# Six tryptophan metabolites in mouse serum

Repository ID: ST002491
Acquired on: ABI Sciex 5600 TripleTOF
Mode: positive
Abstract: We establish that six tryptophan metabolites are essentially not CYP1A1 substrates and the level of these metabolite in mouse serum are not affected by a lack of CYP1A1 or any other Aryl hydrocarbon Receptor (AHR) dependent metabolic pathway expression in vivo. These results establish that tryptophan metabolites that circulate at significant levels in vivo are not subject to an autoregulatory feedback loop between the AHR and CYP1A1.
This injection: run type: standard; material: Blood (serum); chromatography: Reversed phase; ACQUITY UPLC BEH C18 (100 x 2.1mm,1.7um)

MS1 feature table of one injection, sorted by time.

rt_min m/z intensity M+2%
14.07 774.569 3.5e3 -
14.07 894.990 3.1e3 -
14.07 789.538 2.8e3 -
14.07 406.249 1.5e3 -
14.07 678.437 1.3e3 -
14.12 820.611 2.2e3 -
14.12 433.765 2.1e3 -
14.12 391.278 1.6e3 -
14.16 874.579 5.1e3 -
14.16 800.033 3.5e3 -
14.16 780.092 2.2e3 -
14.16 876.592 2.2e3 -
14.20 840.280 1.2e4 -
14.20 769.559 7.7e3 -
14.20 479.329 4.2e3 -
14.20 866.575 2.9e3 -
14.20 824.556 2.3e3 -
14.20 819.861 2.2e3 -
14.20 724.527 1.9e3 -
14.20 861.490 1.5e3 -
14.20 122.096 1.3e3 -
14.25 777.544 4.4e3 -
14.25 798.589 2.9e3 -
14.25 781.606 2.0e3 -
14.25 814.042 1.6e3 -
14.29 781.054 4.9e3 -
14.29 770.564 4.8e3 -
14.29 408.250 4.3e3 -
14.29 806.056 3.6e3 -
14.29 740.522 3.0e3 -
14.29 825.042 2.9e3 -
14.29 409.244 2.8e3 -
14.29 506.358 2.7e3 -
14.29 622.406 2.2e3 -
14.33 780.070 6.5e3 -
14.33 409.248 3.2e3 -
14.33 809.648 2.8e3 -
14.33 796.519 1.9e3 -
14.38 759.571 1.9e6 -
14.38 787.029 9.0e3 -
14.38 782.047 3.5e3 -
14.38 756.547 3.4e3 -
14.38 789.036 2.8e3 -
14.38 778.545 2.1e3 -
14.38 863.412 1.4e3 -
14.42 733.553 9.0e3 -
14.42 735.568 5.9e3 -
14.42 756.174 4.1e3 -
14.42 791.686 3.6e3 -
14.42 842.977 3.4e3 -
14.42 319.159 3.2e3 -
14.42 843.987 3.2e3 -
14.42 831.564 3.2e3 -
14.42 795.570 2.1e3 -
14.42 849.539 1.6e3 -
14.42 664.418 1.4e3 -
14.46 768.568 5.9e3 -
14.46 757.149 3.7e3 -
14.46 779.059 3.3e3 -
14.46 867.636 2.0e3 -
14.51 757.140 4.3e3 -
14.51 860.496 2.4e3 -
14.51 818.844 2.1e3 -
14.51 757.191 1.9e3 -
14.51 608.392 1.8e3 -
14.55 469.185 5.8e3 -
14.55 812.031 4.7e3 -
14.55 821.578 1.9e3 -
14.55 859.599 1.5e3 -
14.59 732.551 1.2e4 -
14.59 736.579 2.5e3 -
14.59 399.266 2.3e3 -
14.59 827.602 1.7e3 -
14.59 819.067 1.7e3 -
14.63 478.328 1.4e4 -
14.63 746.568 8.6e3 -
14.63 782.062 7.8e3 -
14.63 792.558 5.2e3 -
14.63 758.162 3.9e3 -
14.63 790.536 2.3e3 -
14.63 825.556 2.2e3 -
14.63 506.366 2.0e3 -
14.68 803.544 2.9e3 -
14.68 807.629 2.3e3 -
14.68 298.312 2.0e3 -
14.68 797.525 1.9e3 -
14.72 790.545 5.5e3 -
14.72 797.586 2.8e3 -
14.72 754.532 2.0e3 -
14.72 419.246 1.3e3 -
14.76 799.529 5.2e3 -
14.76 757.169 5.0e3 -
14.76 793.047 3.9e3 -
14.76 811.530 3.5e3 -
14.76 284.296 3.1e3 -
14.76 771.566 1.5e3 -
14.81 764.519 1.4e4 -
14.81 781.069 4.1e3 -
14.81 824.541 4.1e3 -
14.81 812.553 3.4e3 -
14.81 445.763 2.0e3 -
14.81 433.759 1.7e3 -
14.81 411.266 1.6e3 -
14.81 338.170 1.6e3 -
14.85 787.026 5.2e3 -
14.85 744.585 4.0e3 -
14.85 834.663 1.6e3 -
14.89 678.431 3.1e3 -
14.94 798.527 5.9e3 -
14.94 758.154 4.1e3 -
14.94 843.456 2.5e3 -
14.94 816.819 1.6e3 -
14.94 789.055 1.4e3 -
14.98 790.679 7.8e3 -
14.98 809.656 4.5e3 -
14.98 785.645 3.4e3 -
14.98 842.967 3.1e3 -
14.98 814.044 2.9e3 -
14.98 806.060 2.6e3 -
14.98 788.525 2.4e3 -
14.98 824.041 1.9e3 -
14.98 391.277 1.7e3 -
14.98 409.747 1.4e3 -
15.02 783.649 6.1e3 -
15.02 842.977 4.1e3 -
15.02 780.099 3.4e3 -
15.02 821.589 2.9e3 -
15.07 865.526 8.9e3 -
15.07 894.990 4.1e3 -
15.07 842.397 3.8e3 -
15.07 790.565 3.8e3 -
15.07 880.477 2.7e3 -
15.07 745.591 2.6e3 -
15.07 906.549 1.7e3 -
15.07 507.362 1.7e3 -
15.07 819.867 1.5e3 -
15.11 765.522 6.5e3 -
15.11 828.558 6.1e3 -
15.11 800.586 5.5e3 -
15.11 792.584 5.5e3 -
15.11 757.549 4.2e3 -
15.11 768.551 4.2e3 -
15.11 790.038 3.6e3 -
15.11 825.046 3.5e3 -
15.11 794.558 3.3e3 -
15.11 811.033 3.2e3 -
15.11 622.401 2.5e3 -
15.11 399.766 2.4e3 -
15.11 848.539 2.0e3 -
15.15 791.690 5.3e3 -
15.15 798.530 4.8e3 -
15.15 794.570 4.6e3 -
15.15 820.580 4.0e3 -
15.15 788.027 3.2e3 -
15.15 814.611 3.1e3 -
15.15 783.045 3.0e3 -
15.15 921.255 1.8e3 -
15.15 419.253 1.5e3 -
15.20 783.570 8.9e5 -
15.20 838.608 3.7e3 -
15.20 410.761 3.7e3 -
15.20 361.165 3.3e3 -
15.20 756.164 3.3e3 -
15.20 800.529 3.1e3 -
15.20 825.537 2.8e3 -
15.20 770.586 2.5e3 -
15.20 837.540 2.1e3 -
15.20 623.498 2.0e3 -
15.20 746.459 1.9e3 -
15.20 808.644 1.5e3 -
15.24 782.070 5.6e3 -
15.24 811.543 3.7e3 -
15.24 802.596 2.7e3 -
15.24 815.559 2.4e3 -
15.24 827.602 2.0e3 -
15.28 820.589 6.8e3 -
15.28 860.630 3.4e3 -
15.28 717.520 2.3e3 -
15.28 791.533 2.2e3 -
15.28 781.088 2.1e3 -
15.28 805.053 1.7e3 -
15.28 391.283 1.4e3 -
15.33 811.522 3.5e3 -
15.33 824.539 2.7e3 -
15.33 792.704 2.5e3 -
15.33 867.649 2.3e3 -
15.33 754.572 2.1e3 -
15.33 892.874 2.0e3 -
15.33 796.522 1.9e3 -
15.33 436.775 1.8e3 -
15.33 756.130 1.5e3 -
15.37 798.599 3.8e3 -
15.37 742.569 3.7e3 -
15.37 820.522 3.2e3 -
15.37 810.697 2.3e3 -
15.41 818.588 8.4e3 -
15.41 759.631 3.1e3 -
15.41 420.747 2.6e3 -
15.41 852.605 2.5e3 -
15.41 816.564 2.3e3 -
15.41 771.597 2.3e3 -
15.41 826.551 2.0e3 -
15.41 904.472 1.9e3 -
15.41 892.588 1.9e3 -
15.41 802.541 1.5e3 -
15.45 792.544 4.1e3 -
15.45 794.054 3.3e3 -
15.45 769.551 2.5e3 -
15.45 733.603 2.3e3 -
15.45 807.054 2.0e3 -
15.45 781.072 1.5e3 -
15.50 748.525 5.4e3 -
15.50 850.577 2.2e3 -
15.50 748.582 2.2e3 -
15.50 872.554 2.1e3 -
15.50 839.548 2.0e3 -
15.50 725.528 1.7e3 -
15.50 860.487 1.6e3 -
15.54 420.248 3.6e3 -
15.54 800.575 3.4e3 -
15.54 807.631 3.1e3 -
15.54 814.557 2.8e3 -
15.54 823.534 2.0e3 -
15.54 849.572 1.6e3 -
15.54 750.529 1.3e3 -
15.58 856.579 9.8e3 -
15.58 819.592 4.9e3 -
15.58 842.410 3.7e3 -
15.58 716.516 3.5e3 -
15.58 794.559 3.3e3 -
15.58 800.544 3.0e3 -
15.58 802.033 2.5e3 -
15.58 814.042 2.3e3 -
15.58 782.079 1.8e3 -
15.63 782.567 8.8e5 -
15.63 834.598 1.8e5 16
15.63 804.548 4.8e4 -
15.63 830.564 8.3e3 -
15.63 866.582 5.9e3 -
15.63 802.557 3.3e3 -
15.63 828.547 3.0e3 -
15.63 724.521 2.8e3 -
15.63 874.575 2.7e3 -
15.63 867.631 2.3e3 -
15.63 756.542 2.3e3 -
15.63 648.422 2.2e3 -
15.63 627.533 1.9e3 -
15.63 720.588 1.8e3 -
15.63 869.760 1.8e3 -
15.63 843.457 1.6e3 -
15.63 363.164 1.6e3 -
15.63 362.170 1.5e3 -
15.67 784.581 3.7e5 -
15.67 920.210 3.5e3 -
15.67 798.532 2.9e3 -
15.67 337.166 2.8e3 -
15.67 421.246 2.7e3 -
15.67 921.262 2.6e3 -
15.67 826.041 2.5e3 -
15.67 433.759 2.4e3 -
15.67 786.499 2.3e3 -
15.67 837.040 2.2e3 -
15.67 884.492 2.0e3 -
15.67 824.039 1.6e3 -
15.71 808.043 3.2e3 -
15.71 385.291 2.9e3 -
15.71 810.525 2.8e3 -
15.71 825.553 2.7e3 -
15.71 818.856 2.6e3 -
15.71 838.611 2.5e3 -
15.71 859.599 2.5e3 -
15.71 824.552 2.4e3 -
15.71 787.027 2.3e3 -
15.71 812.028 2.1e3 -
15.76 429.317 3.2e3 -
15.76 410.759 3.0e3 -
15.76 848.531 2.5e3 -
15.76 757.133 2.2e3 -
15.76 784.094 1.7e3 -
15.76 835.541 1.6e3 -
15.80 782.059 2.5e3 -
15.80 575.504 2.3e3 -
15.80 504.344 2.2e3 -
15.84 786.519 3.4e3 -
15.84 801.536 2.8e3 -
15.84 339.183 2.2e3 -
15.84 823.601 2.0e3 -
15.84 718.569 1.7e3 -
15.84 418.253 1.4e3 -
15.89 419.747 4.7e3 -
15.89 819.583 4.4e3 -
15.89 793.557 3.7e3 -
15.89 866.580 3.4e3 -
15.89 812.031 2.6e3 -
15.89 766.521 1.5e3 -
15.93 800.033 5.1e3 -
15.93 736.575 3.9e3 -
15.93 861.624 3.8e3 -
15.93 768.548 3.8e3 -
15.93 892.872 3.3e3 -
15.93 803.561 2.9e3 -
15.93 760.652 2.5e3 -
15.93 823.542 2.1e3 -
15.93 836.546 1.8e3 -
15.93 849.557 1.7e3 -
15.97 816.600 2.6e3 -
15.97 792.703 2.3e3 -
15.97 816.827 2.0e3 -
15.97 806.053 2.0e3 -
15.97 811.053 1.9e3 -
15.97 775.582 1.9e3 -
16.02 749.528 4.1e3 -
16.02 850.581 3.0e3 -
16.02 843.458 2.8e3 -
16.02 770.562 2.6e3 -
16.02 632.280 2.2e3 -
16.02 409.250 1.7e3 -
16.02 824.563 1.7e3 -
16.06 780.086 4.4e3 -
16.06 858.589 3.6e3 -
16.06 782.084 3.2e3 -
16.06 809.645 2.8e3 -
16.06 826.546 2.5e3 -
16.06 828.557 2.4e3 -
16.06 411.262 2.0e3 -
16.06 803.592 1.9e3 -
16.06 806.043 1.9e3 -
16.06 815.050 1.9e3 -
16.06 841.564 1.6e3 -
16.06 799.034 1.4e3 -
16.06 870.823 1.3e3 -
16.10 744.587 4.9e3 -
16.10 862.503 1.7e3 -
16.15 808.582 1.3e5 -
16.15 831.566 5.0e3 -
16.15 785.109 2.0e3 -
16.15 756.552 1.6e3 -
16.15 818.055 1.5e3 -
16.15 839.546 1.5e3 -
16.19 812.039 3.2e3 -
16.19 860.609 2.6e3 67
16.19 834.662 2.0e3 -
16.19 827.545 1.6e3 -
16.19 720.586 1.5e3 -
16.19 757.619 1.5e3 -
16.19 808.014 1.4e3 -
16.23 819.591 4.5e3 -
16.23 769.556 3.6e3 -
16.23 432.755 1.8e3 -
16.23 849.548 1.6e3 -
16.23 838.546 1.5e3 -
16.23 843.980 1.4e3 -
16.27 809.585 6.2e4 -
16.27 357.301 2.9e3 -
16.27 826.592 2.2e3 -
16.27 800.536 2.1e3 -
16.27 822.605 1.8e3 -
16.27 784.080 1.7e3 -
16.27 794.066 1.5e3 -
16.27 433.758 1.5e3 -
16.27 907.571 1.4e3 -
16.27 786.498 1.4e3 -
16.32 716.519 5.3e3 -
16.32 792.553 3.0e3 -
16.32 872.560 1.8e3 -
16.32 823.539 1.6e3 -
16.36 790.538 4.3e3 -
16.36 758.167 2.7e3 -
16.36 743.577 2.6e3 -
16.36 817.568 2.4e3 -
16.36 750.531 2.2e3 -
16.36 754.575 2.0e3 -
16.36 785.656 2.0e3 -
16.36 807.066 1.7e3 -
16.36 724.529 1.6e3 -
16.36 810.037 1.3e3 -
16.40 790.557 5.1e3 -
16.40 782.077 2.3e3 -
16.40 756.150 1.4e3 -
16.45 770.561 2.4e3 -
16.45 803.049 2.0e3 -
16.45 800.037 1.7e3 -
16.45 876.568 1.4e3 -
16.45 409.253 1.4e3 -
16.49 825.540 2.4e3 -
16.49 421.253 2.0e3 -
16.49 720.555 1.8e3 -
16.49 819.863 1.6e3 -
16.49 827.561 1.6e3 -
16.49 718.524 1.4e3 -
16.53 761.586 5.3e5 -
16.53 813.548 2.7e3 -
16.53 828.548 1.5e3 -
16.53 855.563 1.4e3 -
16.58 793.575 4.1e3 -
16.58 767.545 2.0e3 -
16.58 795.058 2.0e3 -
16.62 791.576 1.7e3 -
16.66 821.585 1.9e3 -
16.66 794.056 1.7e3 -
